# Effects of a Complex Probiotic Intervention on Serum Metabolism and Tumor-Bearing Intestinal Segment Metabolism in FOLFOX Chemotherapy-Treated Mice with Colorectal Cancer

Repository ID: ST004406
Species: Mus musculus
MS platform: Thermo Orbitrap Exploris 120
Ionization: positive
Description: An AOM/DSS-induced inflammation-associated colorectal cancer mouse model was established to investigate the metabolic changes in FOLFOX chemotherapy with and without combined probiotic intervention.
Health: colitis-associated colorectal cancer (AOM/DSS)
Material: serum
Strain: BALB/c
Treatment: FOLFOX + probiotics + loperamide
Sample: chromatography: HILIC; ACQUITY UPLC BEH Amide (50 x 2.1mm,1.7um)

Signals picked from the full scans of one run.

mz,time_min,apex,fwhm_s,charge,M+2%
443.272,0.72,1.9e5,11,-,-
111.092,0.72,1.9e5,32,-,-
174.079,0.72,1.8e5,13,-,-
338.342,0.72,1.8e5,19,-,-
187.225,0.72,1.7e5,56,-,-
672.526,0.72,1.4e5,32,-,-
413.337,0.72,1.4e5,14,-,-
125.071,0.73,2.6e6,35,1,-
173.071,0.73,2.0e6,27,-,-
218.092,0.73,1.9e6,27,1,-
795.570,0.73,7.3e5,9,-,-
848.558,0.73,4.0e5,20,-,-
167.081,0.73,3.7e5,19,-,-
130.065,0.73,3.2e5,26,-,-
85.076,0.73,3.2e5,27,-,-
282.146,0.73,2.8e5,3,-,-
712.454,0.73,2.4e5,6,-,-
307.108,0.73,2.3e5,28,-,-
784.496,0.73,1.9e5,13,-,-
135.044,0.73,1.6e5,24,-,-
242.113,0.73,1.5e5,3,-,-
88.076,0.74,1.4e6,31,-,-
108.056,0.74,1.3e6,30,-,-
300.290,0.74,1.2e6,4,1,-
180.175,0.74,1.1e6,3,-,-
266.173,0.74,1.1e6,3,-,-
198.185,0.74,1.1e6,4,-,-
175.086,0.74,9.7e5,23,-,-
279.159,0.74,4.6e5,58,-,-
149.023,0.74,4.4e5,64,-,-
289.248,0.74,4.1e5,3,-,-
178.071,0.74,3.9e5,31,-,-
137.071,0.74,3.3e5,16,-,-
685.203,0.74,2.6e5,47,-,-
140.082,0.74,2.5e5,7,-,-
396.274,0.74,2.1e5,4,-,-
191.023,0.74,2.1e5,3,-,-
482.405,0.74,2.1e5,44,-,-
121.032,0.74,1.8e5,9,-,-
411.322,0.74,1.8e5,13,-,-
854.557,0.74,1.5e5,21,-,-
100.112,0.74,1.4e5,26,-,-
670.578,0.74,1.4e5,17,-,-
475.282,0.74,1.1e5,14,-,-
122.071,0.76,8.9e5,31,-,-
167.093,0.76,4.7e5,5,-,-
191.081,0.76,4.3e5,28,-,-
130.086,0.76,3.5e5,15,-,-
511.303,0.76,3.1e5,17,-,-
627.534,0.76,3.1e5,27,-,-
97.040,0.76,2.5e5,29,-,-
171.092,0.76,2.5e5,17,-,-
493.292,0.76,2.3e5,16,-,-
904.586,0.76,2.3e5,34,-,-
251.077,0.76,2.2e5,4,-,-
154.053,0.76,2.1e5,3,-,-
112.059,0.76,1.9e5,33,-,-
102.055,0.76,1.7e5,27,-,-
148.060,0.76,1.6e5,27,-,-
144.102,0.76,1.5e5,14,-,-
291.113,0.76,1.4e5,26,-,-
170.071,0.77,4.7e5,30,-,-
770.482,0.77,4.1e5,17,1,-
245.095,0.77,3.1e5,5,-,-
777.621,0.77,1.6e5,7,-,-
338.245,0.77,1.4e5,7,-,-
126.055,0.77,1.4e5,33,-,-
127.087,0.77,1.1e5,21,-,-
344.316,0.78,4.9e5,4,-,-
181.097,0.78,4.1e5,5,-,-
611.184,0.78,2.4e5,56,-,-
524.371,0.78,2.2e5,30,-,-
295.165,0.78,1.5e5,5,-,-
211.119,0.78,1.3e5,3,-,-
137.107,0.78,1.2e5,25,-,-
850.569,0.78,1.2e5,4,-,-
72.044,0.78,1.1e5,6,-,-
221.092,0.79,2.8e5,20,-,-
465.285,0.79,2.1e5,10,-,-
423.275,0.79,2.0e5,10,-,-
92.037,0.79,1.9e5,58,-,-
445.288,0.79,1.6e5,8,-,-
883.516,0.79,1.5e5,10,-,-
867.541,0.79,1.2e5,19,-,-
302.305,0.79,1.2e5,11,-,-
84.734,0.79,9.8e4,4,-,-
111.055,0.80,2.9e6,33,-,-
777.582,0.80,7.4e5,11,-,-
177.066,0.80,5.0e5,29,-,-
219.076,0.80,2.1e5,25,-,-
147.055,0.80,2.1e5,30,-,-
174.128,0.80,1.9e5,49,-,-
865.528,0.80,1.8e5,13,1,-
814.535,0.80,1.4e5,11,-,-
282.119,0.80,1.4e5,3,-,-
141.102,0.80,1.3e5,18,-,-
600.469,0.80,1.1e5,21,-,-
86.096,0.81,1.1e6,7,-,-
171.149,0.81,7.4e5,34,-,-
192.048,0.81,4.0e5,5,-,-
